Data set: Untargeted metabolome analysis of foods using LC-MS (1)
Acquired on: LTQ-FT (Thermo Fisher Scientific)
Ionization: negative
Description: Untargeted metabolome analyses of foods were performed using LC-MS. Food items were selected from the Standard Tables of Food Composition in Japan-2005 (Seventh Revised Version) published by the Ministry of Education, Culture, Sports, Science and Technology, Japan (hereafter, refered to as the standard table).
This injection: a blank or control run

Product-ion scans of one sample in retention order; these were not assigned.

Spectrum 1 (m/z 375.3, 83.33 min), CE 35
-----
184.0	96
287.2	84
289.0	127
314.9	102
329.2	174
331.0	134
341.4	135
343.3	459
356.7	163
357.4	999
-----

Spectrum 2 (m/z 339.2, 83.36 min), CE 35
-----
183.0	48
295.4	24
321.3	999
323.3	170
-----

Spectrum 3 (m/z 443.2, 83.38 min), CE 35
-----
311.3	240
349.0	274
353.2	174
355.5	156
375.0	108
387.4	999
389.4	261
397.0	565
416.9	158
425.5	482
-----

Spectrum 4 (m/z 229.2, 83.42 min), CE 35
-----
74.9	54
92.8	75
167.4	103
169.0	201
183.2	760
185.1	660
201.0	196
209.1	220
211.1	999
213.0	150
-----

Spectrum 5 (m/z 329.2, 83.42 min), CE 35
-----
249.3	56
267.2	55
269.2	101
283.2	47
285.2	229
293.4	151
310.7	46
311.3	999
312.2	37
313.3	106
-----

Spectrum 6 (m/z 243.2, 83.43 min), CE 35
-----
108.9	51
148.9	27
167.1	26
169.2	50
181.1	76
197.2	434
199.1	240
225.1	999
225.9	221
227.1	242
-----

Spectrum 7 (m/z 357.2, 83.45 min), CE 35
-----
243.3	24
257.3	27
271.3	25
285.3	30
311.3	22
323.4	139
339.3	999
341.3	161
-----

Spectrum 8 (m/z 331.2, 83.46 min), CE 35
-----
313.3	999
315.3	34
-----

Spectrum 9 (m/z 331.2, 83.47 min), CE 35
-----
313.3	999
315.3	23
-----

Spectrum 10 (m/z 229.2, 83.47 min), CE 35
-----
92.9	58
135.2	78
167.0	117
171.0	133
183.2	923
184.9	57
187.3	75
209.0	69
211.1	999
213.1	174
-----

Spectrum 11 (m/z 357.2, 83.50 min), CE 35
-----
229.3	25
255.2	22
271.1	41
285.3	22
297.3	25
299.1	42
313.2	29
323.3	128
339.3	999
341.3	119
-----

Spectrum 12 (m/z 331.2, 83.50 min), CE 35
-----
269.2	21
285.1	30
313.4	999
315.3	35
-----

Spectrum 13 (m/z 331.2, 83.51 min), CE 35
-----
313.3	999
315.3	30
-----

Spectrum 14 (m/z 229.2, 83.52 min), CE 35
-----
167.3	77
169.2	163
171.0	82
183.1	384
185.0	348
186.8	57
208.9	69
211.1	999
213.1	185
229.4	95
-----

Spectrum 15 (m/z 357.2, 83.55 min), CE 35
-----
229.1	22
243.2	24
271.2	29
285.2	35
299.3	22
313.3	27
323.3	123
339.3	999
341.3	166
-----

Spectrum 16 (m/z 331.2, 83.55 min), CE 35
-----
268.1	27
295.4	22
313.3	999
-----

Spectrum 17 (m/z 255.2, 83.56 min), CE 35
-----
139.0	84
155.2	60
183.0	68
185.0	57
197.0	42
211.2	919
225.2	60
227.2	62
237.1	999
239.7	52
-----

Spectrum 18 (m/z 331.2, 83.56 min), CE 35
-----
268.3	30
295.3	24
313.3	999
315.4	26
-----

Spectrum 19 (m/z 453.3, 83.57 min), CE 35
-----
368.2	27
407.4	999
408.8	47
417.5	55
435.0	134
436.1	52
-----

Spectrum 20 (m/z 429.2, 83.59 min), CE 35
-----
321.3	250
341.3	535
367.5	230
383.2	437
385.2	188
386.1	255
387.3	999
393.1	265
411.2	757
421.1	227
-----

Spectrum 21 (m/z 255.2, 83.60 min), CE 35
-----
139.0	53
168.9	55
171.1	50
183.3	70
193.3	88
195.3	50
211.3	999
227.3	94
237.1	911
255.3	56
-----

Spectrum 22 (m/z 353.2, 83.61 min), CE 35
-----
259.3	144
305.0	22
309.2	49
335.2	999
336.1	27
337.3	204
-----

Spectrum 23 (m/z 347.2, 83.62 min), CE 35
-----
149.8	82
239.6	85
241.2	126
253.2	146
255.4	145
267.4	691
285.4	226
289.2	147
329.1	999
330.2	108
-----

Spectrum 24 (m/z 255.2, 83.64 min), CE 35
-----
97.0	40
141.1	43
183.2	48
197.2	44
211.2	790
220.0	42
225.3	45
237.2	999
238.1	59
255.2	38
-----

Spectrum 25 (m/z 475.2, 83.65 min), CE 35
-----
163.0	266
186.2	197
285.3	295
334.4	209
341.5	197
429.1	569
430.6	771
431.4	215
456.6	999
457.3	625
-----

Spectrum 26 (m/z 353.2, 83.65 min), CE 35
-----
257.1	31
259.2	119
265.3	32
269.3	41
285.3	56
291.2	33
309.3	89
325.1	33
335.3	999
337.3	254
-----

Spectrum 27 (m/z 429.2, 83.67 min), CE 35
-----
259.1	352
323.2	796
325.3	675
339.3	815
341.3	715
369.4	341
385.2	732
387.3	525
410.5	370
411.3	999
-----

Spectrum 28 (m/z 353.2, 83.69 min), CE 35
-----
251.1	21
259.3	146
307.1	26
309.5	39
317.2	26
335.3	999
336.3	25
337.3	181
-----

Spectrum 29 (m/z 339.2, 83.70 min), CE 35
-----
279.3	20
295.2	53
297.3	66
323.3	999
325.2	136
-----

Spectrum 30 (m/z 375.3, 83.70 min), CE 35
-----
173.2	73
301.1	128
329.4	128
331.1	108
339.3	241
341.4	182
343.3	251
356.7	413
357.4	999
359.3	163
-----

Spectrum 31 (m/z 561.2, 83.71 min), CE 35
-----
220.3	362
242.9	492
373.0	300
429.4	283
475.1	335
501.6	999
515.3	896
524.5	440
530.9	275
542.6	908
-----

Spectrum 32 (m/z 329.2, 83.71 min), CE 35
-----
213.2	37
235.1	114
267.3	101
283.4	74
285.2	138
293.0	46
300.4	41
311.2	999
312.1	33
313.3	275
-----

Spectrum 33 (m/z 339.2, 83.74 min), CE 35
-----
182.9	23
295.0	22
321.3	999
322.0	30
323.3	181
-----

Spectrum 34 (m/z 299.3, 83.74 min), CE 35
-----
239.3	128
253.3	240
254.6	195
255.4	236
262.9	140
264.0	186
281.3	999
282.5	143
283.2	554
284.2	133
-----

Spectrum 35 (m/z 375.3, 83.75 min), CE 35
-----
230.8	28
245.3	52
317.1	48
329.2	106
332.1	46
339.3	32
343.4	206
357.3	999
358.2	25
359.1	158
-----

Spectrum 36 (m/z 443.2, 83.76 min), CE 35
-----
353.4	363
387.3	999
388.5	224
389.5	270
397.3	683
399.5	180
407.2	183
415.5	136
425.0	670
426.2	242
-----

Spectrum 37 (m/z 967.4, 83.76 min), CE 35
-----
776.0	889
791.6	361
839.4	355
843.0	382
866.7	157
870.3	540
900.1	999
908.1	499
948.7	154
950.8	331
-----

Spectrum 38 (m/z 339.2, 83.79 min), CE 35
-----
182.9	34
295.2	27
321.3	999
323.3	183
-----

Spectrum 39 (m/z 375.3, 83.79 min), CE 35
-----
329.1	107
330.9	63
333.3	60
339.4	51
341.3	120
343.3	171
347.3	51
357.3	999
358.3	63
359.1	64
-----

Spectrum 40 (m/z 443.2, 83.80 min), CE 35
-----
335.2	322
353.5	265
381.4	260
387.5	440
389.4	367
397.2	510
399.4	999
407.4	348
425.1	771
434.4	341
-----

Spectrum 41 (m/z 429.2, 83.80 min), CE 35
-----
307.3	160
321.6	178
331.3	175
339.5	389
341.4	383
383.3	493
385.2	628
389.4	160
410.6	266
411.2	999
-----

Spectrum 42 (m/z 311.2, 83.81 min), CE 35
-----
182.9	215
184.1	40
197.2	32
239.2	48
249.3	130
265.2	30
267.4	268
283.3	37
293.2	999
311.4	33
-----

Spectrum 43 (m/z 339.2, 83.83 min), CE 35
-----
183.0	29
295.3	43
321.3	999
323.3	159
-----

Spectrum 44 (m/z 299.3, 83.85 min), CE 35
-----
237.4	70
253.3	297
254.4	92
255.3	347
261.9	112
263.2	115
263.8	133
281.2	999
283.1	555
284.0	164
-----

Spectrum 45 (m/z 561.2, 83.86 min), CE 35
-----
378.2	300
446.2	316
500.9	282
501.5	268
510.4	428
514.4	984
515.2	999
517.0	280
542.6	553
543.4	679
-----

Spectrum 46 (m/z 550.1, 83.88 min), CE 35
-----
201.8	93
219.9	885
454.3	999
503.5	72
504.2	83
506.1	39
514.3	130
521.9	50
531.6	86
532.4	82
-----

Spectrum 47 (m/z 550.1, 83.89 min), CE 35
-----
203.9	227
219.9	294
221.9	814
454.5	161
455.4	324
456.3	999
507.3	250
508.4	153
516.4	183
534.0	329
-----

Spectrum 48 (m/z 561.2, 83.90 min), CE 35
-----
473.5	131
476.7	131
501.4	401
507.4	159
514.8	999
515.4	361
517.3	376
538.8	192
543.2	172
543.8	233
-----

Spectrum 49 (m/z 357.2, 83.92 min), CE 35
-----
243.3	27
257.1	22
271.2	36
285.3	58
297.2	28
299.4	28
313.3	35
323.4	98
339.3	999
341.3	106
-----

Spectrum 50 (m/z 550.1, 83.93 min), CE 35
-----
201.9	254
219.8	428
454.2	999
483.5	67
503.7	140
505.5	103
511.0	80
514.3	531
531.8	66
532.6	159
-----

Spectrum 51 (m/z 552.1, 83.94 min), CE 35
-----
221.9	440
455.1	258
456.4	464
477.1	314
506.1	999
507.6	161
508.5	300
514.4	362
533.7	375
543.4	196
-----

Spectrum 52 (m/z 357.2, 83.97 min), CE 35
-----
243.3	24
257.2	25
271.2	25
285.2	31
299.2	24
321.2	42
323.4	134
339.3	999
341.3	121
-----

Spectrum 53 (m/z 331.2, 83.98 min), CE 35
-----
234.5	51
242.8	45
251.3	77
268.3	65
285.2	58
287.2	77
295.0	70
312.7	68
313.3	999
316.1	63
-----

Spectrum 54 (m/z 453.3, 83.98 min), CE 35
-----
252.9	21
391.5	24
406.8	29
407.4	999
409.2	27
415.4	22
417.3	23
435.2	159
-----

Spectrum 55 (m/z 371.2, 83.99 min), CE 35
-----
199.1	27
243.2	92
257.2	29
273.0	24
311.3	27
325.2	44
327.3	62
335.4	51
352.7	251
353.3	999
-----

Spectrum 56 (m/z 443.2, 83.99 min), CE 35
-----
299.0	277
353.3	698
387.5	631
389.5	282
397.3	914
399.4	207
407.3	501
416.0	172
424.3	363
425.3	999
-----

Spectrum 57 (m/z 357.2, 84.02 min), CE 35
-----
201.2	23
215.2	22
241.2	23
285.3	54
299.3	24
313.1	26
315.3	21
323.2	145
339.3	999
341.3	127
-----

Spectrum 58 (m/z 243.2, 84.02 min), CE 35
-----
126.9	31
181.2	42
183.4	35
197.2	308
199.0	59
207.2	246
223.0	108
225.2	999
225.9	134
227.2	83
-----

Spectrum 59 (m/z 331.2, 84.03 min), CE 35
-----
175.8	21
251.4	54
261.2	35
268.2	100
273.2	29
285.0	63
287.1	51
295.3	50
313.3	999
315.3	64
-----

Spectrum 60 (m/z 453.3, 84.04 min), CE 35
-----
200.9	24
385.3	33
391.4	21
393.5	27
407.3	999
408.5	26
409.7	39
435.1	67
436.1	24
-----

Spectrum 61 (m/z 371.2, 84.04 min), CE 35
-----
171.1	21
227.3	21
243.2	53
275.4	23
313.2	23
325.4	34
327.1	85
335.3	33
353.2	999
355.3	76
-----

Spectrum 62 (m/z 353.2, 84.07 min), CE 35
-----
241.2	29
257.2	31
259.3	158
277.4	27
309.1	64
317.4	23
319.4	25
335.3	999
336.6	60
337.4	167
-----

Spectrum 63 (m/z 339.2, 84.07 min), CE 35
-----
227.2	23
295.2	55
297.4	57
322.7	103
323.4	999
325.3	103
-----

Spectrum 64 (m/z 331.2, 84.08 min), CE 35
-----
251.3	84
268.2	161
269.3	63
285.1	38
289.4	51
295.2	49
301.6	31
313.3	999
314.2	28
315.1	50
-----

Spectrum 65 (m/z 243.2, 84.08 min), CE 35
-----
92.8	47
181.3	85
197.3	638
199.2	95
204.7	45
207.2	218
223.3	67
225.1	999
225.8	150
227.0	92
-----

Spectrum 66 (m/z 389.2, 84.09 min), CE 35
-----
131.0	73
199.2	75
247.1	66
329.4	69
343.2	146
345.4	127
353.2	168
371.4	999
372.2	352
373.5	171
-----

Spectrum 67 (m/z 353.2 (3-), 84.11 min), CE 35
-----
156.9	33
241.3	33
259.3	146
277.3	23
281.3	23
283.4	24
309.2	40
335.3	999
336.1	38
337.4	155
-----

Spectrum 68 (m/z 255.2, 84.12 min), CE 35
-----
125.1	54
127.2	59
171.0	44
181.2	70
183.3	115
187.2	55
211.2	865
237.2	999
237.8	56
239.0	51
-----

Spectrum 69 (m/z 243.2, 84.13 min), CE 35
-----
129.9	41
164.4	42
181.2	39
197.2	493
199.1	51
207.2	160
223.2	61
225.2	999
225.9	160
227.2	80
-----

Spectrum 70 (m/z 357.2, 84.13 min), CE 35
-----
315.2	50
341.3	999
342.7	46
343.4	42
-----

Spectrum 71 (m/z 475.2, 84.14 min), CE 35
-----
220.9	137
264.2	134
410.1	158
429.2	804
431.2	644
452.4	154
457.2	999
458.2	291
460.3	170
475.0	127
-----

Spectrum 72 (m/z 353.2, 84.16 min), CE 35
-----
241.0	34
259.3	152
309.3	40
317.3	24
335.2	999
337.3	170
-----

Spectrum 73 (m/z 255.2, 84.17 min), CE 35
-----
127.2	37
139.1	32
170.8	37
183.1	75
184.2	49
195.1	59
209.1	35
211.2	637
225.3	35
237.2	999
-----

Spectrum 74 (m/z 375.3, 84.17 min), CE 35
-----
132.7	36
257.5	38
261.2	48
315.2	87
330.4	76
339.1	85
343.3	253
355.3	35
356.5	73
357.3	999
-----

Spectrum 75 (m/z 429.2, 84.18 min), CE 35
-----
325.7	269
339.4	290
341.2	489
353.1	274
383.3	441
384.4	268
385.2	334
385.9	402
388.8	297
411.2	999
-----

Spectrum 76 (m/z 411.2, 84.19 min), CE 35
-----
321.4	344
339.5	999
349.3	449
357.4	278
365.3	203
367.4	242
392.3	827
393.1	583
393.7	206
395.2	370
-----

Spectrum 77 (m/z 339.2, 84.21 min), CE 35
-----
183.0	58
271.1	23
295.2	68
321.3	999
322.1	33
323.4	212
-----

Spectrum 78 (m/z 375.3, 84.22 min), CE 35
-----
307.5	46
315.3	54
329.0	102
339.2	41
341.2	54
343.3	217
347.3	116
355.8	51
357.2	999
359.3	85
-----

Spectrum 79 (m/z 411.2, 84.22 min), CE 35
-----
321.3	200
339.2	595
357.4	755
365.1	214
367.2	999
368.7	296
375.3	515
392.4	707
393.3	801
395.2	879
-----

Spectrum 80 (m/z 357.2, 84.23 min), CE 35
-----
258.2	54
314.3	60
316.0	52
323.4	81
324.4	114
339.3	659
340.3	999
341.3	100
342.2	107
343.2	72
-----

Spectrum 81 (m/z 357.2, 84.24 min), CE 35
-----
325.4	33
340.3	91
341.4	999
342.3	20
343.3	61
-----

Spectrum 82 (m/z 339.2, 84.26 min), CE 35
-----
183.1	40
295.2	109
321.3	999
323.2	201
-----

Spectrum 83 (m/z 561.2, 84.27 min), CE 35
-----
429.1	576
446.7	671
447.4	812
507.1	497
515.1	937
517.6	793
525.4	712
542.7	746
543.6	999
552.5	559
-----

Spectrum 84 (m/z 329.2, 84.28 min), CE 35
-----
235.1	34
239.4	39
249.3	41
267.3	170
283.2	112
285.3	68
293.2	90
309.1	43
311.4	999
313.4	59
-----

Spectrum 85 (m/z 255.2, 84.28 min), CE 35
-----
98.9	32
139.1	34
167.0	53
183.1	66
193.2	74
195.2	45
211.2	999
212.5	42
237.2	896
238.2	77
-----

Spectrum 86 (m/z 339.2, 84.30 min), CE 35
-----
183.1	40
271.5	30
295.4	88
321.3	999
323.3	205
-----

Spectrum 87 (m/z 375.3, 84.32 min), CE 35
-----
217.2	35
227.3	36
329.2	49
331.1	43
339.3	109
343.3	190
356.2	61
357.3	999
358.1	161
359.3	142
-----

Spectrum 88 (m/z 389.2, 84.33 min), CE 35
-----
134.9	64
199.1	152
213.1	81
284.2	58
343.2	146
345.2	166
355.6	96
371.3	999
372.3	71
373.5	144
-----

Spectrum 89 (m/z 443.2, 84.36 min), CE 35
-----
335.5	193
337.2	220
353.3	991
369.6	192
387.5	999
388.4	241
397.2	190
407.0	255
415.1	194
425.6	475
-----

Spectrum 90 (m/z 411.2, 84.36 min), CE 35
-----
321.2	411
339.2	980
351.0	129
353.1	178
357.4	885
365.4	193
367.3	856
369.0	144
392.2	999
393.1	867
-----

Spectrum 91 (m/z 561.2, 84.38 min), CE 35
-----
377.1	185
386.3	164
437.3	178
497.1	138
501.3	235
507.0	205
514.9	999
517.0	169
525.2	147
543.3	523
-----

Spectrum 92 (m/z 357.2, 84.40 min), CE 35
-----
229.1	23
243.2	26
257.2	34
271.3	29
285.2	42
313.2	42
323.4	152
339.3	999
341.3	86
-----

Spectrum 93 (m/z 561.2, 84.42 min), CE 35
-----
400.9	192
445.6	206
470.1	198
503.3	197
506.8	697
514.6	999
515.4	902
525.4	259
542.6	794
543.4	281
-----

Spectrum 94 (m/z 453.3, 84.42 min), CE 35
-----
200.9	22
363.0	26
407.4	999
409.2	40
435.0	107
435.6	36
-----

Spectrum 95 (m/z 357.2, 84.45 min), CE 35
-----
243.2	36
255.3	27
257.2	42
271.2	28
285.2	48
299.2	27
313.2	33
323.4	139
339.3	999
341.3	107
-----

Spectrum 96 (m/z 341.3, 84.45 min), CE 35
-----
279.3	22
295.2	31
297.2	44
313.3	30
322.2	33
323.3	999
324.9	48
325.5	63
-----

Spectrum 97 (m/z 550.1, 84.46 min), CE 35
-----
201.9	122
219.9	957
268.9	119
454.3	928
504.4	146
506.6	164
514.0	999
522.5	189
531.5	117
540.5	457
-----

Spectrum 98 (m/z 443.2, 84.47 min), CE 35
-----
283.4	180
337.3	171
353.4	263
383.3	111
387.4	999
397.1	585
399.2	235
406.3	189
424.2	119
425.2	933
-----

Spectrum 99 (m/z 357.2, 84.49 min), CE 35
-----
229.1	26
243.2	31
271.2	33
285.3	33
299.4	26
313.3	33
315.3	28
323.3	167
339.3	999
341.3	128
-----

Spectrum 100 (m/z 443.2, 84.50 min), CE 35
-----
337.2	318
353.4	488
355.7	460
387.6	999
388.7	315
397.2	317
399.7	474
407.5	584
424.9	234
425.5	852
-----

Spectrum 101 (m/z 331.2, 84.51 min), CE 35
-----
187.1	28
251.4	88
255.2	34
257.2	28
263.1	38
268.1	167
281.4	24
284.5	27
285.2	62
313.1	999
-----

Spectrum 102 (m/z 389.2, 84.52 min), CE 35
-----
159.1	40
173.2	56
177.0	45
213.2	33
311.4	31
329.2	28
353.5	31
371.3	999
372.3	252
373.4	78
-----

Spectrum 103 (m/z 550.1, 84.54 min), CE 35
-----
201.9	147
219.9	619
454.1	999
503.8	95
504.4	74
514.3	359
527.4	104
531.5	68
532.4	164
541.1	82
-----

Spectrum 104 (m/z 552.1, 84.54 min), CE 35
-----
203.8	180
221.9	595
454.3	282
455.2	425
456.2	999
506.3	422
507.1	218
514.4	391
534.0	193
543.0	198
-----

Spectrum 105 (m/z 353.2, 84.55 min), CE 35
-----
183.1	29
241.4	21
259.3	144
283.1	27
291.0	26
308.8	23
309.4	41
335.2	999
336.7	95
337.4	207
-----

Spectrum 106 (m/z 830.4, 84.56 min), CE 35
-----
500.2	999
514.2	322
742.6	577
773.1	269
789.7	223
793.7	209
800.2	786
807.0	881
811.4	278
812.3	914
-----

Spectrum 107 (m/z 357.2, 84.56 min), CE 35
-----
283.4	72
297.3	50
314.2	61
323.3	79
324.3	138
339.3	636
340.3	999
341.3	103
342.5	175
343.3	52
-----

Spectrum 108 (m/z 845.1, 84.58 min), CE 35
-----
496.3	99
497.3	46
514.3	999
666.1	58
748.5	446
749.5	65
794.5	61
798.5	91
832.8	92
835.3	116
-----

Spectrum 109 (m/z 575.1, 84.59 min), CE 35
-----
478.4	160
501.2	144
519.2	128
529.1	46
530.6	263
531.3	999
547.5	86
551.8	42
556.2	107
557.3	62
-----

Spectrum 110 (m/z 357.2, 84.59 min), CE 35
-----
255.2	40
257.1	39
258.3	38
323.4	88
324.3	147
339.3	713
340.3	999
341.3	136
342.3	107
343.0	104
-----

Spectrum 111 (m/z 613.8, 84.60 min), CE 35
-----
327.3	425
495.2	273
553.2	305
567.0	730
568.1	349
577.3	321
590.5	999
595.0	404
596.1	549
604.6	513
-----

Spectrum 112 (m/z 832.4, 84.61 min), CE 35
-----
662.5	100
699.0	284
712.1	310
757.8	114
768.1	200
786.1	999
796.5	183
809.2	169
815.2	111
823.3	176
-----

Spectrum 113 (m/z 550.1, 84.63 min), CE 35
-----
201.8	178
219.9	553
426.2	77
454.2	999
504.3	114
509.7	77
512.2	70
514.2	330
531.6	203
532.5	198
-----

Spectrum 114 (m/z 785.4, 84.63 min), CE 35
-----
454.1	300
455.6	348
456.3	999
457.2	506
722.8	289
740.4	162
750.5	175
751.6	424
769.1	546
770.7	207
-----

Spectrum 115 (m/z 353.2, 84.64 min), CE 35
-----
259.3	226
295.1	28
297.4	28
309.2	87
311.1	28
317.1	65
325.3	38
335.3	999
336.0	39
337.1	252
-----

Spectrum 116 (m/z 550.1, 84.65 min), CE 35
-----
203.9	256
221.9	902
455.3	335
456.3	999
506.0	357
507.6	301
508.6	266
514.3	490
516.3	406
534.3	725
-----

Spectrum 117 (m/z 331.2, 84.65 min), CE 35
-----
235.0	51
253.3	54
268.1	131
269.1	135
285.1	57
287.2	40
292.1	39
295.4	36
313.3	999
315.4	50
-----

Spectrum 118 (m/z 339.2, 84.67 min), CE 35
-----
182.9	58
295.2	59
321.3	999
322.0	26
323.4	138
-----
